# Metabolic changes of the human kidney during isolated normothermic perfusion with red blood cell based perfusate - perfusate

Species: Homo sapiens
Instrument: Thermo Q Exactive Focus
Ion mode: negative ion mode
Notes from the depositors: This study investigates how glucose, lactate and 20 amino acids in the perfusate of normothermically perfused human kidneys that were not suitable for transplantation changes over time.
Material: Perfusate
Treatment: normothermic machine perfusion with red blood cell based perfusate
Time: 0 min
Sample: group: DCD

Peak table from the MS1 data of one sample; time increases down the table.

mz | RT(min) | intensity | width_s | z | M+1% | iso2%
125.900 | 8.98 | 3.3e4 | 6 | - | - | -
213.012 | 8.99 | 5.2e4 | 13 | - | - | -
214.021 | 8.99 | 4.0e4 | 62 | - | - | -
287.081 | 9.00 | 8.9e4 | 13 | - | - | -
254.981 | 9.04 | 3.5e4 | 11 | - | - | -
306.130 | 9.05 | 3.3e4 | 35 | - | - | -
154.965 | 9.08 | 1.3e5 | 14 | - | - | -
105.019 | 9.08 | 1.1e5 | 37 | - | - | -
431.140 | 9.10 | 4.0e4 | 19 | - | - | -
339.093 | 9.10 | 1.0e5 | 25 | 1 | 14 | -
434.115 | 9.10 | 4.0e4 | 13 | - | - | -
119.070 | 9.10 | 3.3e4 | 4 | - | - | -
140.986 | 9.11 | 9.3e4 | 13 | - | - | -
119.000 | 9.16 | 3.9e4 | 14 | - | - | -
140.986 | 9.20 | 9.1e4 | 3 | - | - | -
243.135 | 9.21 | 5.2e4 | 46 | - | - | -
402.088 | 9.21 | 1.2e5 | 22 | - | - | -
287.081 | 9.23 | 7.8e4 | 5 | - | - | -
292.114 | 9.23 | 6.2e4 | 34 | - | - | -
326.087 | 9.23 | 5.4e4 | 12 | - | - | -
375.069 | 9.23 | 4.1e4 | 18 | - | - | -
833.883 | 9.24 | 1.4e5 | 36 | - | - | -
399.114 | 9.24 | 5.8e4 | 26 | - | - | -
119.069 | 9.24 | 3.9e4 | 16 | - | - | -
119.001 | 9.26 | 3.5e4 | 5 | - | - | -
141.066 | 9.29 | 4.3e4 | 15 | - | - | -
306.086 | 9.29 | 5.8e4 | 26 | - | - | -
270.034 | 9.29 | 5.0e4 | 16 | - | - | -
186.060 | 9.31 | 5.7e4 | 14 | - | - | -
114.019 | 9.32 | 3.8e4 | 114 | - | - | -
105.019 | 9.33 | 1.5e5 | 14 | - | - | -
834.886 | 9.35 | 3.7e4 | 33 | - | - | -
287.081 | 9.36 | 8.3e4 | 9 | - | - | -
119.001 | 9.36 | 3.4e4 | 2 | - | - | -
328.124 | 9.36 | 4.5e4 | 27 | - | - | -
105.019 | 9.46 | 1.9e5 | 9 | - | - | -
287.081 | 9.47 | 7.5e4 | 10 | - | - | -
467.152 | 9.48 | 3.9e4 | 15 | - | - | -
119.070 | 9.49 | 3.6e4 | 4 | - | - | -
198.074 | 9.50 | 5.6e4 | 16 | - | - | -
262.069 | 9.50 | 4.2e4 | 14 | - | - | -
265.044 | 9.50 | 3.3e4 | 14 | - | - | -
117.075 | 9.51 | 7.6e4 | 19 | - | - | -
125.010 | 9.51 | 3.8e4 | 12 | - | - | -
126.003 | 9.52 | 7.1e4 | 13 | - | - | -
119.001 | 9.53 | 4.0e4 | 9 | - | - | -
229.119 | 9.53 | 1.9e5 | 47 | - | - | -
115.921 | 9.53 | 4.5e4 | 38 | - | - | -
206.010 | 9.53 | 3.6e4 | 10 | - | - | -
411.092 | 9.54 | 5.2e4 | 13 | - | - | -
208.985 | 9.55 | 2.9e5 | 13 | - | - | -
287.081 | 9.55 | 8.0e4 | 6 | - | - | -
173.072 | 9.56 | 4.7e4 | 297 | - | - | -
140.986 | 9.57 | 1.0e5 | 31 | - | - | -
119.070 | 9.59 | 4.1e4 | 3 | - | - | -
187.097 | 9.60 | 2.9e5 | 11 | 1 | 11 | -
118.999 | 9.60 | 4.2e4 | 11 | - | - | -
91.003 | 9.61 | 4.8e4 | 47 | - | - | -
105.019 | 9.62 | 2.3e5 | 8 | - | - | -
332.083 | 9.66 | 2.2e5 | 102 | 1 | 11 | -
119.947 | 9.66 | 3.4e4 | 51 | - | - | -
135.030 | 9.68 | 1.3e5 | 10 | - | - | -
196.059 | 9.69 | 4.6e4 | 14 | - | - | -
105.019 | 9.71 | 2.9e5 | 6 | - | - | -
119.069 | 9.71 | 4.4e4 | 11 | - | - | -
154.947 | 9.72 | 5.0e4 | 93 | - | - | -
287.081 | 9.73 | 6.9e4 | 6 | - | - | -
213.012 | 9.74 | 6.6e4 | 44 | - | - | -
157.976 | 9.74 | 5.2e4 | 85 | - | - | -
171.077 | 9.75 | 4.0e4 | 14 | - | - | -
158.988 | 9.75 | 3.9e4 | 56 | - | - | -
220.971 | 9.76 | 7.7e4 | 95 | - | - | -
135.030 | 9.77 | 2.1e5 | 5 | - | - | -
346.992 | 9.78 | 2.4e5 | 16 | - | - | -
140.986 | 9.78 | 8.4e4 | 10 | - | - | -
143.991 | 9.79 | 4.2e4 | 36 | - | - | -
160.061 | 9.83 | 7.4e4 | 96 | - | - | -
101.981 | 9.83 | 5.3e4 | 30 | - | - | -
119.000 | 9.84 | 4.7e4 | 19 | - | - | -
143.021 | 9.84 | 1.2e5 | 100 | - | - | -
232.979 | 9.84 | 8.0e4 | 94 | - | - | -
135.030 | 9.85 | 2.8e5 | 5 | - | - | -
140.972 | 9.86 | 3.4e4 | 25 | - | - | -
173.957 | 9.90 | 4.3e4 | 60 | - | - | -
235.973 | 9.91 | 2.1e5 | 62 | - | - | -
220.007 | 9.91 | 3.4e4 | 27 | - | - | -
332.047 | 9.91 | 3.3e4 | 35 | - | - | -
224.096 | 9.92 | 7.1e4 | 103 | - | - | -
140.986 | 9.93 | 6.4e4 | 2 | - | - | -
141.061 | 9.94 | 3.5e4 | 16 | - | - | -
223.020 | 9.94 | 1.5e5 | 39 | - | - | -
450.084 | 9.94 | 5.5e4 | 46 | - | - | -
144.975 | 9.95 | 3.5e4 | 29 | - | - | -
428.102 | 9.97 | 1.5e5 | 90 | 1 | 16 | -
201.025 | 9.97 | 9.4e4 | 53 | - | - | -
189.996 | 9.97 | 7.3e4 | 21 | - | - | -
116.035 | 9.97 | 6.2e4 | 80 | - | - | -
149.045 | 9.98 | 1.3e5 | 31 | - | - | -
187.072 | 9.98 | 1.2e5 | 34 | - | - | -
181.009 | 9.98 | 7.6e4 | 73 | - | - | -
222.134 | 9.99 | 6.3e4 | 15 | - | - | -
98.967 | 10.00 | 6.2e4 | 138 | - | - | -
102.056 | 10.00 | 4.5e4 | 16 | - | - | -
119.000 | 10.04 | 4.6e4 | 14 | - | - | -
96.986 | 10.08 | 4.7e4 | 19 | - | - | -
236.971 | 10.10 | 1.3e5 | 66 | - | - | -
140.986 | 10.11 | 5.1e4 | 3 | - | - | -
217.003 | 10.12 | 1.5e5 | 55 | - | - | -
243.055 | 10.14 | 4.2e4 | 17 | - | - | -
241.082 | 10.14 | 3.4e4 | 24 | - | - | -
158.045 | 10.15 | 1.3e5 | 69 | - | - | -
119.069 | 10.15 | 4.7e4 | 17 | - | - | -
123.988 | 10.16 | 6.9e4 | 137 | - | - | -
122.032 | 10.16 | 3.4e4 | 3 | - | - | -
326.109 | 10.17 | 4.0e4 | 23 | - | - | -
225.061 | 10.17 | 4.0e4 | 26 | - | - | -
144.030 | 10.18 | 5.3e4 | 56 | - | - | -
240.080 | 10.20 | 1.3e5 | 17 | - | - | -
171.066 | 10.21 | 1.7e5 | 37 | - | - | -
278.981 | 10.21 | 4.2e4 | 14 | - | - | -
145.098 | 10.23 | 1.2e5 | 148 | - | - | -
368.081 | 10.26 | 1.7e5 | 111 | - | - | -
122.032 | 10.30 | 3.6e4 | 2 | - | - | -
154.965 | 10.31 | 1.7e5 | 13 | - | - | -
264.087 | 10.31 | 6.8e4 | 12 | - | - | -
72.993 | 10.31 | 3.4e4 | 32 | - | - | -
370.060 | 10.33 | 8.4e4 | 60 | - | - | -
122.032 | 10.35 | 3.7e4 | 3 | - | - | -
267.109 | 10.37 | 5.2e4 | 22 | - | - | -
119.070 | 10.37 | 3.7e4 | 3 | - | - | -
119.000 | 10.38 | 4.5e4 | 9 | - | - | -
244.055 | 10.38 | 4.0e4 | 20 | - | - | -
128.035 | 10.39 | 3.0e5 | 8 | - | - | -
201.113 | 10.39 | 4.1e4 | 23 | - | - | -
122.033 | 10.39 | 4.0e4 | 4 | - | - | -
298.114 | 10.39 | 3.7e4 | 21 | - | - | -
175.013 | 10.39 | 3.4e4 | 23 | - | - | -
157.970 | 10.41 | 3.4e4 | 44 | - | - | -
115.921 | 10.41 | 2.0e5 | 13 | - | - | -
170.043 | 10.41 | 9.6e4 | 12 | - | - | -
130.051 | 10.41 | 6.4e4 | 16 | - | - | -
364.019 | 10.42 | 4.6e4 | 10 | - | - | -
96.986 | 10.42 | 4.5e4 | 5 | - | - | -
184.028 | 10.42 | 4.3e4 | 12 | - | - | -
186.077 | 10.43 | 9.4e4 | 55 | - | - | -
370.077 | 10.44 | 1.2e5 | 13 | 1 | 21 | -
375.126 | 10.44 | 5.4e4 | 12 | - | - | -
187.965 | 10.44 | 4.9e4 | 15 | - | - | -
194.038 | 10.44 | 9.1e4 | 16 | - | - | -
184.994 | 10.44 | 4.2e4 | 99 | - | - | -
96.986 | 10.45 | 4.2e4 | 11 | - | - | -
200.054 | 10.46 | 3.7e4 | 14 | - | - | -
304.052 | 10.47 | 6.2e4 | 13 | - | - | -
203.028 | 10.48 | 1.5e5 | 14 | - | - | -
132.923 | 10.48 | 4.3e4 | 15 | - | - | -
278.013 | 10.48 | 3.5e4 | 21 | - | - | -
151.026 | 10.48 | 1.7e5 | 127 | - | - | -
119.069 | 10.49 | 4.6e4 | 3 | - | - | -
173.093 | 10.50 | 3.8e4 | 31 | - | - | -
208.934 | 10.51 | 3.9e4 | 37 | - | - | -
119.053 | 10.51 | 4.6e4 | 15 | - | - | -
122.032 | 10.52 | 4.5e4 | 7 | - | - | -
143.915 | 10.53 | 4.5e4 | 40 | - | - | -
308.098 | 10.53 | 3.8e4 | 26 | - | - | -
292.016 | 10.53 | 3.7e4 | 14 | - | - | -
119.070 | 10.54 | 4.2e4 | 2 | - | - | -
231.087 | 10.54 | 3.4e4 | 34 | - | - | -
304.078 | 10.55 | 6.4e4 | 129 | - | - | -
119.000 | 10.56 | 4.9e4 | 18 | - | - | -
152.044 | 10.57 | 4.0e4 | 11 | - | - | -
215.039 | 10.58 | 6.6e4 | 10 | - | - | -
212.066 | 10.58 | 4.4e4 | 4 | - | - | -
130.062 | 10.59 | 3.0e5 | 11 | 1 | 6 | -
417.148 | 10.60 | 5.4e4 | 10 | - | - | -
122.032 | 10.61 | 4.8e4 | 2 | - | - | -
100.985 | 10.61 | 4.4e4 | 34 | - | - | -
308.060 | 10.63 | 5.3e4 | 64 | - | - | -
119.070 | 10.63 | 4.1e4 | 4 | - | - | -
122.032 | 10.63 | 3.9e4 | 3 | - | - | -
217.108 | 10.64 | 7.9e4 | 25 | - | - | -
555.153 | 10.65 | 8.2e4 | 46 | - | - | -
119.001 | 10.65 | 4.4e4 | 9 | - | - | -
143.035 | 10.66 | 7.0e4 | 24 | - | - | -
158.993 | 10.66 | 3.2e4 | 33 | - | - | -
187.108 | 10.69 | 2.5e5 | 13 | 1 | 9 | -
272.062 | 10.69 | 5.9e4 | 46 | - | - | -
339.121 | 10.69 | 4.2e4 | 12 | - | - | -
615.174 | 10.70 | 4.1e4 | 43 | - | - | -
152.986 | 10.70 | 3.7e4 | 17 | - | - | -
230.039 | 10.71 | 1.6e5 | 8 | - | - | -
233.103 | 10.71 | 4.1e4 | 13 | - | - | -
338.117 | 10.71 | 2.5e5 | 12 | - | - | -
382.107 | 10.71 | 1.0e5 | 13 | - | - | -
166.022 | 10.72 | 2.9e5 | 41 | - | - | -
122.032 | 10.72 | 4.3e4 | 4 | - | - | -
96.986 | 10.72 | 4.2e4 | 18 | - | - | -
217.071 | 10.72 | 4.0e4 | 16 | - | - | -
98.972 | 10.74 | 8.8e4 | 32 | - | - | -
173.045 | 10.74 | 7.9e4 | 23 | - | - | -
201.076 | 10.74 | 4.1e4 | 11 | - | - | -
